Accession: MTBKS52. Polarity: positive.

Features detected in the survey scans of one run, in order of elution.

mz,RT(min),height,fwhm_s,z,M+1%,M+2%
269.174,7.46,1.2e1,5,-,-,-
158.000,7.47,3.1e1,11,-,-,-
112.016,7.48,3.4e1,20,-,-,-
112.956,7.48,1.4e1,7,-,-,-
128.954,7.50,4.6e1,6,-,-,-
115.967,7.50,2.0e1,6,-,-,-
128.950,7.51,5.3e1,5,-,-,-
141.958,7.52,4.8e1,8,-,-,-
324.088,7.53,2.2e1,3,-,-,-
111.985,7.53,1.9e1,5,-,-,-
323.081,7.53,6.0e1,3,-,-,-
238.065,7.53,3.0e1,5,-,-,-
511.186,7.53,2.0e1,4,-,-,-
294.130,7.53,1.8e1,4,-,-,-
211.128,7.54,2.7e1,5,-,-,-
123.117,7.54,1.7e1,10,-,-,-
115.963,7.54,1.6e1,5,-,-,-
617.289,7.55,1.8e1,5,-,-,-
613.295,7.56,7.0e1,3,-,-,-
112.961,7.57,1.4e1,6,-,-,-
388.177,7.58,1.7e1,3,-,-,-
186.957,7.59,2.6e1,7,-,-,-
383.169,7.59,1.8e1,3,-,-,-
768.319,7.59,1.2e1,5,-,-,-
1101.546,7.59,2.9e1,4,-,-,-
1181.471,7.59,1.3e1,4,-,-,-
135.117,7.60,5.6e1,6,1,14,-
696.387,7.60,4.9e1,3,1,37,-
313.237,7.60,4.6e1,4,-,-,-
367.157,7.60,4.4e1,4,-,-,-
710.401,7.60,4.2e1,4,1,66,-
426.177,7.60,4.1e1,4,-,-,-
1047.663,7.60,3.1e1,3,-,-,-
107.086,7.60,2.3e1,5,-,-,-
384.161,7.60,2.2e1,5,-,-,-
726.410,7.60,1.2e1,5,-,-,-
625.454,7.61,7.0e1,4,1,56,-
348.271,7.61,6.6e1,4,-,-,-
151.112,7.61,5.5e1,5,-,-,-
167.145,7.61,5.4e1,4,-,-,-
699.428,7.61,4.7e1,4,-,-,-
1045.638,7.61,4.1e1,4,-,-,-
427.179,7.61,2.2e1,4,-,-,-
178.125,7.61,2.0e1,4,-,-,-
125.093,7.61,1.9e1,4,-,-,-
363.296,7.61,1.8e1,3,-,-,-
389.161,7.62,5.1e1,5,-,-,-
125.097,7.62,2.9e1,5,-,-,-
727.366,7.62,1.8e1,3,-,-,-
241.199,7.62,1.6e1,4,-,-,-
612.283,7.64,4.7e1,4,-,-,-
186.963,7.65,2.6e1,6,-,-,-
600.308,7.67,3.6e1,5,-,-,-
601.312,7.67,2.3e1,4,1,57,-
599.319,7.69,4.1e1,5,-,-,-
100.511,7.70,1.6e1,5,-,-,-
267.110,7.70,4.7e1,4,-,-,-
481.237,7.70,2.6e1,3,-,-,-
123.079,7.70,2.5e1,5,-,-,-
749.297,7.71,6.3e1,4,-,-,-
273.080,7.71,6.2e1,4,1,21,-
121.102,7.71,3.7e1,5,-,-,-
280.091,7.71,2.5e1,6,-,-,-
751.311,7.71,2.3e1,4,-,-,-
467.264,7.71,2.1e1,5,-,-,-
107.084,7.71,2.0e1,6,-,-,-
866.397,7.71,1.2e1,3,-,-,-
133.101,7.72,7.0e1,4,-,-,-
137.133,7.72,6.4e1,3,-,-,-
452.219,7.72,5.4e1,4,-,-,-
105.069,7.72,3.0e1,5,-,-,-
310.086,7.72,2.9e1,5,-,-,-
536.151,7.72,2.1e1,4,-,-,-
186.957,7.76,4.3e1,3,-,-,-
566.299,7.76,2.2e1,2,-,-,-
139.983,7.76,1.5e1,6,-,-,-
159.963,7.77,1.3e1,4,-,-,-
115.964,7.78,2.0e1,13,-,-,-
186.954,7.81,3.6e1,4,-,-,-
130.007,7.81,1.6e1,7,-,-,-
114.964,7.81,1.4e1,4,-,-,-
130.967,7.82,5.9e1,16,-,-,-
111.983,7.83,2.3e1,35,-,-,-
169.979,7.84,1.9e1,7,-,-,-
575.255,7.84,1.4e1,5,-,-,-
1463.878,7.84,1.3e1,5,-,-,-
275.200,7.85,1.9e1,4,-,-,-
128.952,7.86,5.8e1,12,-,-,-
139.988,7.86,1.9e1,6,-,-,-
186.962,7.88,4.1e1,4,-,-,-
158.000,7.88,2.7e1,14,-,-,-
112.013,7.89,4.2e1,6,-,-,-
141.961,7.90,5.4e1,19,-,-,-
685.250,7.91,1.4e1,6,-,-,-
130.009,7.91,1.2e1,5,-,-,-
505.269,7.92,4.1e1,2,-,-,-
110.019,7.92,2.7e1,12,-,-,-
683.255,7.93,1.4e1,4,-,-,-
602.348,7.94,7.0e1,5,-,-,-
684.259,7.94,2.6e1,5,-,-,-
231.049,7.94,2.6e1,6,-,-,-
505.280,7.96,5.4e1,3,-,-,-
608.306,7.96,3.3e1,5,-,-,-
641.227,7.96,2.7e1,7,-,-,-
1222.550,7.96,2.7e1,3,-,-,-
620.225,7.96,2.1e1,3,-,-,-
1224.557,7.96,1.7e1,3,-,-,-
241.881,7.96,1.3e1,3,-,-,-
1705.018,7.96,1.3e1,8,-,-,-
566.290,7.97,3.5e1,4,-,-,-
609.291,7.97,3.2e1,6,-,-,-
1223.569,7.97,2.4e1,4,-,-,-
1186.659,7.97,2.4e1,2,-,-,-
273.224,7.97,2.4e1,6,-,-,-
623.254,7.97,2.3e1,4,-,-,-
630.373,7.97,2.1e1,4,-,-,-
728.224,7.97,1.5e1,5,-,-,-
513.279,7.97,5.1e1,6,1,42,-
565.295,7.98,3.1e1,4,-,-,-
143.960,7.98,1.4e1,5,-,-,-
485.287,7.99,5.0e1,3,-,-,-
529.271,7.99,2.4e1,4,-,-,-
548.287,8.00,2.5e1,6,-,-,-
186.961,8.01,4.4e1,11,-,-,-
154.992,8.02,1.8e1,4,-,-,-
112.960,8.02,1.4e1,9,-,-,-
139.990,8.02,1.6e1,8,-,-,-
130.010,8.08,1.7e1,3,-,-,-
557.169,8.09,1.8e1,3,-,-,-
299.243,8.09,1.2e1,3,-,-,-
241.886,8.10,1.9e1,8,-,-,-
1463.939,8.11,1.3e1,5,-,-,-
149.024,8.16,3.5e1,2,-,-,-
111.520,8.16,1.3e1,5,-,-,-
130.965,8.18,5.6e1,4,-,-,-
115.967,8.19,2.0e1,7,-,-,-
228.191,8.20,2.0e1,4,-,-,-
128.949,8.22,4.2e1,3,-,-,-
169.979,8.22,1.9e1,9,-,-,-
112.963,8.22,1.4e1,5,-,-,-
113.965,8.24,6.7e1,76,-,-,-
130.009,8.25,1.6e1,9,-,-,-
241.886,8.26,1.3e1,8,-,-,-
110.017,8.28,2.8e1,30,-,-,-
193.163,8.30,1.5e1,5,-,-,-
130.967,8.30,5.5e1,29,-,-,-
158.003,8.32,3.2e1,21,-,-,-
112.959,8.33,1.8e1,3,-,-,-
111.522,8.33,1.3e1,5,-,-,-
182.973,8.35,1.6e1,3,-,-,-
143.956,8.36,1.5e1,4,-,-,-
100.509,8.41,2.4e1,35,-,-,-
353.233,8.41,1.9e1,5,-,-,-
366.139,8.41,1.6e1,4,-,-,-
115.970,8.41,2.0e1,8,-,-,-
111.520,8.41,1.8e1,13,-,-,-
186.956,8.42,4.7e1,26,-,-,-
109.098,8.42,1.3e1,6,-,-,-
295.227,8.43,2.3e1,3,-,-,-
169.975,8.45,2.1e1,8,-,-,-
636.225,8.46,1.8e1,2,-,-,-
143.959,8.48,1.5e1,4,-,-,-
110.016,8.49,2.7e1,4,-,-,-
111.981,8.50,2.5e1,8,-,-,-
140.992,8.51,1.7e1,8,-,-,-
113.061,8.53,1.3e1,4,-,-,-
265.105,8.54,3.0e1,3,-,-,-
115.961,8.54,1.8e1,5,-,-,-
115.965,8.55,2.7e1,12,-,-,-
497.307,8.55,2.1e1,12,-,-,-
169.979,8.55,1.4e1,6,-,-,-
130.969,8.57,5.7e1,3,-,-,-
158.001,8.60,2.9e1,7,-,-,-
128.953,8.61,6.4e1,25,-,-,-
158.005,8.61,3.1e1,5,-,-,-
130.965,8.63,4.3e1,2,-,-,-
171.998,8.63,1.5e1,4,-,-,-
186.958,8.64,4.6e1,14,-,-,-
154.998,8.64,2.1e1,5,-,-,-
387.178,8.64,1.8e1,4,-,-,-
143.960,8.64,1.3e1,8,-,-,-
111.524,8.66,1.6e1,4,-,-,-
265.103,8.68,3.0e1,4,-,-,-
111.984,8.71,2.1e1,9,-,-,-
112.956,8.71,1.8e1,5,-,-,-
130.967,8.72,5.5e1,13,-,-,-
100.506,8.73,1.8e1,6,-,-,-
111.520,8.74,2.1e1,8,-,-,-
141.960,8.78,6.0e1,54,-,-,-
110.018,8.78,2.9e1,27,-,-,-
156.965,8.82,1.5e1,8,-,-,-
230.251,8.83,2.0e1,5,-,-,-
115.964,8.83,2.0e1,11,-,-,-
111.517,8.84,1.2e1,7,-,-,-
230.245,8.85,1.8e1,6,-,-,-
130.009,8.88,1.7e1,11,-,-,-
111.982,8.89,2.1e1,7,-,-,-
159.969,8.89,1.6e1,3,-,-,-
275.198,8.91,5.1e1,3,-,-,-
158.003,8.91,2.9e1,21,-,-,-
